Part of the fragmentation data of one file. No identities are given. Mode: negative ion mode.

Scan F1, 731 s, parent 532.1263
412.1184	7
280.1129	3
190.0224	18
112.0383	100
87.0025	3
68.0452	3

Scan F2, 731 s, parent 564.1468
564.1529	5
349.0779	2
215.0501	2
214.0411	100
140.0044	2
61.9875	27

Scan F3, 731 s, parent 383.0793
214.0397	100
146.0399	46
146.0331	7
140.0065	27
134.0436	3
128.0294	7
102.0625	7
102.0526	10
101.0192	7
61.9998	3
59.0077	3

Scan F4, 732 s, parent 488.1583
146.0433	100
128.0325	10
102.0540	7

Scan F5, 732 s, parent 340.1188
304.0785	21
248.9748	100
221.0690	75
195.0544	21
119.0410	50
101.0248	50
89.0282	75
89.0162	24
78.9583	50
71.0143	100
61.9866	24
59.0121	75
43.0201	24

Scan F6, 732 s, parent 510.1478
390.0991	7
270.0560	7
228.0470	2
168.0224	100
143.0274	2
89.0188	2

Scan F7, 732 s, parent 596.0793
541.9518	5
359.0407	51
332.0273	6
263.0914	5
250.0203	6
214.0451	100
169.0272	5
118.9687	5

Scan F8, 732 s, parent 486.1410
481.9687	10
301.7568	10
221.0463	11
184.9851	10
157.9960	11
146.0450	100
143.9905	23
128.0294	23
123.0418	10
99.0044	10
61.9910	45

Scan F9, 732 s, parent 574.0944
369.1978	3
359.0381	100
325.9200	3
182.0196	3

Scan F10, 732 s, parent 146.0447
128.0325	19
102.0526	100
85.0285	4
74.0212	2
41.9946	2

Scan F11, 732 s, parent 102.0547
61.9855	100

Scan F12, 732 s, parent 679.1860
583.3605	6
337.0505	100
337.0376	14
221.0630	6
146.0517	14
146.0382	21
141.0110	7

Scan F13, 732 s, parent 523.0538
487.0244	49
469.0220	49
427.0100	49
416.8314	43
385.0695	43
359.0424	100
359.0317	49
342.9932	100
324.9698	49
280.9731	100
265.0145	100
247.0046	43
222.9990	49
221.0006	49
198.9518	49
150.9948	43
138.9793	43
125.0278	49

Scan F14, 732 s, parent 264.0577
202.0531	50
192.0627	24
187.0348	21
179.0609	50
178.0504	75
178.0392	24
164.0312	24
140.1563	21
138.0531	100
129.0445	24
129.0397	24
112.0772	21
100.0362	50
82.0297	50
74.9903	21
62.9894	75
61.9835	24

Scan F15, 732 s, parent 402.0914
342.0990	5
261.0137	7
179.0509	2
176.0355	2
113.0219	2
61.9865	100
59.0130	5
59.0065	2

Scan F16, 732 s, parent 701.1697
683.1025	2
598.0580	2
359.0328	100
357.9118	3
278.9998	2
151.9975	2

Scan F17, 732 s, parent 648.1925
550.0284	2
161.0349	2
146.0433	100
128.0310	4

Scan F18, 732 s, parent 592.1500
412.0957	23
412.0786	46
412.0558	11
322.0451	10
288.0440	23
275.2990	23
262.0218	11
250.0303	58
214.0461	100
206.0411	10
168.0207	11
146.0417	11
103.0031	10

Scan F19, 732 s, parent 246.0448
137.9605	43
116.9030	49
99.9194	49
93.9337	49
84.9354	43
59.0120	100

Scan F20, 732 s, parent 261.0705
190.0610	12
145.0311	14
123.0091	12
115.0476	100
114.9995	29
101.0714	29
99.0071	14
98.0171	29
93.0262	29
88.0367	43
88.0314	29
73.0395	29
71.0095	43
61.9888	29
53.0398	12

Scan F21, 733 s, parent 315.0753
271.0506	27
271.0298	2
255.2281	100
223.0282	4
199.0328	2
186.0266	4
168.0260	23
146.0450	47
129.9990	2
128.0310	26
124.0320	4
102.0554	18
100.0373	2
59.0109	4

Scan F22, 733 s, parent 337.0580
159.0824	3
146.0399	100
128.0310	22
128.0040	3
102.0498	7
100.0387	3
71.0177	3
59.0120	52
55.0166	3
44.9939	10
41.0022	3

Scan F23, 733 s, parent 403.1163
223.0634	7
199.7893	3
161.0382	4
119.0316	7
101.0176	7
97.0263	18
97.0221	4
89.0201	24
87.0089	4
73.0250	7
73.0191	7
62.9835	11
61.9876	100
59.0119	11
43.0181	7

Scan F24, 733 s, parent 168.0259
100.0359	100
98.0240	100
67.0259	43

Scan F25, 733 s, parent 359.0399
341.0262	11
299.1935	11
278.9587	11
276.0675	10
173.0368	11
168.0260	100
157.0890	10
138.1567	10
102.0540	10
59.0109	57

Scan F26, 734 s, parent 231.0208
169.0989	6
146.0416	49
133.0999	6
128.0294	87
125.0497	6
102.0526	73
101.0389	6
85.0272	6
61.9855	100
59.0066	6

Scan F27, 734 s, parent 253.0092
193.0637	29
183.0388	29
168.0230	33
147.0170	29
61.9858	100

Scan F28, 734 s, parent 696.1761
696.1854	71
642.0240	12
567.3623	12
516.0474	14
486.0464	12
372.0139	12
353.9932	14
214.0481	12
61.9866	100

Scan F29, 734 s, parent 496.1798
214.0505	2
154.0621	100

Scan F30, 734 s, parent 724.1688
680.1786	12
601.9301	12
541.9703	12
425.1186	14
407.1234	12
339.0781	14
261.0551	12
225.0463	14
161.0420	28
154.0599	12
61.9855	100

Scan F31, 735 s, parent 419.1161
340.8683	17
294.8942	17
61.9843	100
59.0066	20

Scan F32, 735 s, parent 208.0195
168.0242	100
149.0923	88
100.0401	100
81.0388	88
78.9570	100
61.9832	100
54.0355	88

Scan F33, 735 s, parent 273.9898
168.0224	100
157.0486	7
98.9681	7
61.9921	16

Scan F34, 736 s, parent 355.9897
273.9885	40
255.9874	17
221.0516	20
216.0757	17
168.0217	80
154.0558	17
101.0202	20
89.0198	40
83.0118	17
59.0118	100

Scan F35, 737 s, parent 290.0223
168.0206	100
153.0134	29
126.0984	29
59.0163	33

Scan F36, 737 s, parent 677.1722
677.1628	11
587.1888	11
559.1804	100
559.1539	5
541.1734	27
531.9147	4
59.0098	5

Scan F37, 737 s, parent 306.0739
291.0077	87
157.9548	87
113.0336	87
59.0280	100
52.0653	100

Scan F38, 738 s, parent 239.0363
223.0309	31
179.0612	5
154.0622	100
149.0157	3
149.0054	3
137.0364	13
125.0282	5
125.0267	3
109.0399	10
93.0469	13
91.0226	8
87.0107	8
81.0467	5
74.9941	10
74.9868	5
72.0124	5
61.9913	20
59.0145	30

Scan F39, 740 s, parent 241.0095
225.0230	18
222.8563	9
222.8521	4
96.9683	18
96.9531	4
78.9557	100
76.9908	4
59.0141	14
59.0087	4

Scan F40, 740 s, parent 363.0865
303.2173	20
243.0482	40
210.0836	60
197.0439	17
179.0412	40
179.0318	20
160.0122	40
155.0780	17
151.0011	17
143.0454	100
141.0172	60
135.9585	17
128.0385	80
113.8749	17
111.0037	17
99.0501	20
74.0210	40
59.0107	100

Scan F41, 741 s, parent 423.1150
363.0710	33
345.0678	29
341.0944	67
339.1899	33
324.8288	29
221.0660	67
210.8608	33
179.0334	33
161.0376	33
141.0020	33
119.0282	100
113.0289	33
89.0211	100
89.0197	33
71.0127	33
59.0095	67

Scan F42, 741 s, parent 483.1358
407.0661	2
382.9077	2
341.1008	5
330.9755	2
294.8985	3
259.9677	2
198.9276	2
141.0141	100
59.0108	10

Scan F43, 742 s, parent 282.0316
124.0036	100
113.0188	7
107.0399	3
61.9865	4

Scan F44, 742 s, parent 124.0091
79.9604	75
61.9903	100
61.8015	3

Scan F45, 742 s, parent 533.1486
191.0513	4
147.0306	6
129.0161	4
113.0479	4
61.9892	100

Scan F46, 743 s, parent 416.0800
331.0778	16
252.0215	39
241.9520	16
224.0663	100
222.0881	16
180.0681	20
168.0058	20
149.0304	20
113.0219	39
98.0266	20
98.0211	20
61.9843	61

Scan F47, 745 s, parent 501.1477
376.9193	4
358.9170	3
301.0211	3
239.0563	100
221.0629	4
202.0188	3
179.0399	4
147.0299	4
129.0186	7
87.0102	4
71.0094	3

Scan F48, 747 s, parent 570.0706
570.0684	23
471.9124	3
427.9696	3
405.9379	3
346.0552	72
302.9886	5
223.0092	100
177.9845	27
78.9582	5

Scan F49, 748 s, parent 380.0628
240.0377	3
216.0332	3
209.0362	3
176.0394	5
171.0034	100
165.0025	43
121.9981	3
121.9950	3
78.9569	47

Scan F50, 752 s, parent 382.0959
282.0037	16
266.0864	41
240.9145	7
237.9339	8
206.0670	99
204.0980	7
183.0058	7
168.0259	7
146.9670	7
134.0451	100
128.0293	7
110.0482	7
102.0313	7
79.9574	8
71.0141	16
61.9832	16
60.0163	8
59.0087	16

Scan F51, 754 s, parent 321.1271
279.0854	7
261.1822	8
239.0587	100
221.0506	16
219.1315	7
177.0426	8
157.0768	7
137.0179	8
119.0303	25
100.0401	25
100.0331	8
89.0189	16
87.0077	16
78.9620	8
78.9595	8
61.9877	16
59.0120	42
55.0197	7

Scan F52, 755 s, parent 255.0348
198.0312	43
154.9464	100
151.0419	43
88.0345	49
61.9880	49

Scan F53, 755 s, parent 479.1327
425.0924	43
394.8407	49
345.0929	43
298.9774	43
221.0504	49
199.0624	49
167.0090	43
136.9570	49
133.0157	43
128.0357	100
120.9976	43

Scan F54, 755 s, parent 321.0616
302.8978	61
284.8802	20
254.8892	16
223.0172	16
164.8870	39
160.0462	16
137.0357	20
128.0291	100
101.0613	16
89.0200	16
75.0033	16
61.9876	39
59.0097	20

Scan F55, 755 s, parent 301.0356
261.0323	100
261.0300	49
241.0757	49
225.0146	49
216.0766	43
197.0800	49
183.0513	43
164.0344	43
153.1018	43
150.0187	100
147.0401	43
131.0762	49
59.0119	100

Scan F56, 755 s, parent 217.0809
157.1224	2
155.0785	2
128.0325	33
127.0501	3
88.0380	100
82.0256	2
61.9843	38
59.0119	9

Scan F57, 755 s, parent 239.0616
223.0218	22
221.0546	3
220.8543	8
154.0616	100
152.0360	5
150.0135	16
137.0293	14
136.0473	8
128.0309	8
124.0413	8
110.0659	8
100.0330	5
93.0424	35
93.0397	11
74.9852	8
67.0259	5
61.9876	97
47.9799	2

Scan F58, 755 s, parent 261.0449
231.1614	24
155.0051	21
150.0153	75
145.0699	21
111.0750	21
93.0329	100
87.0403	24
85.0259	24
74.0224	21
59.0130	100

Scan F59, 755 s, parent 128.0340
44.9957	100

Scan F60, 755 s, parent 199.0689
180.9712	49
171.0805	43
116.9500	100
110.0306	43
78.9569	49
71.0118	43
59.0109	100

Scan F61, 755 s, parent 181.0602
100.9712	21
79.9511	21
59.0109	100
59.0076	24

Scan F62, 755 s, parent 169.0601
111.0484	17
88.0380	100
88.0340	20
78.9519	20
61.9887	20

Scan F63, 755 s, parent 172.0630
136.9324	8
111.0159	7
88.0367	100
84.0417	7
59.0109	7

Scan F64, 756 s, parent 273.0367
241.0032	16
188.9325	40
177.8792	7
167.9910	8
137.0947	8
116.9255	100
116.9194	32
110.9846	24
110.9772	8
95.0108	8
78.9580	32
78.9543	8
59.0140	24
57.0337	8

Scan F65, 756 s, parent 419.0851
375.0915	12
375.0806	6
331.1013	68
312.8339	5
294.8919	6
287.1113	100
276.9355	6
261.0325	12
153.0690	12
143.0040	5
133.0433	18
133.0320	6
61.9855	24
59.0131	18
59.0077	6

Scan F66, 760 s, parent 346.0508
210.9985	100
182.9206	5
134.0355	6
88.0394	5
78.9545	34
78.9520	6
61.9855	12

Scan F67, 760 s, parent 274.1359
158.1301	100
158.1195	33
145.1005	67
138.0199	29
111.0781	29

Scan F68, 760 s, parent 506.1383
444.8337	2
421.0037	2
400.8998	2
337.2567	2
225.0422	2
145.9687	2
101.0122	2
61.9866	100
59.0131	9

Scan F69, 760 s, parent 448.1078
166.0153	100

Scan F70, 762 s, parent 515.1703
452.9937	4
410.1244	17
398.8771	4
370.9836	4
323.1010	8
323.0808	4
221.0632	8
221.0507	8
193.0242	4
179.0532	8
161.0439	8
137.0229	4
113.0236	12
109.9454	4
72.9928	8
61.9855	100
59.0120	4
59.0099	4

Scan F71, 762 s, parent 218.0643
146.0484	57
146.0348	15
129.0267	10
128.0278	5
114.9995	10
114.0491	5
102.0540	100
90.9714	4
88.0380	53
85.0273	15
77.9640	4
70.0633	5
61.9844	10

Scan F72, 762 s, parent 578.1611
578.1574	15
559.8980	3
470.1440	19
452.1311	9
410.1357	52
179.0495	6
113.0176	3
61.9866	100
59.0120	3

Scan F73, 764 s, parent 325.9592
307.9026	20
261.9467	75
240.8580	24
223.9657	20
219.9962	100
211.9675	20
147.0725	20
134.0468	20
90.0250	20
78.9520	24
61.9865	100
59.0120	24

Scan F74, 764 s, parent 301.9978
221.1835	8
219.9999	100
207.1981	8
176.9525	10
171.9695	10
159.0343	8
136.9585	19
128.0339	8
103.0370	8
78.9544	19
78.9519	10
61.9832	10
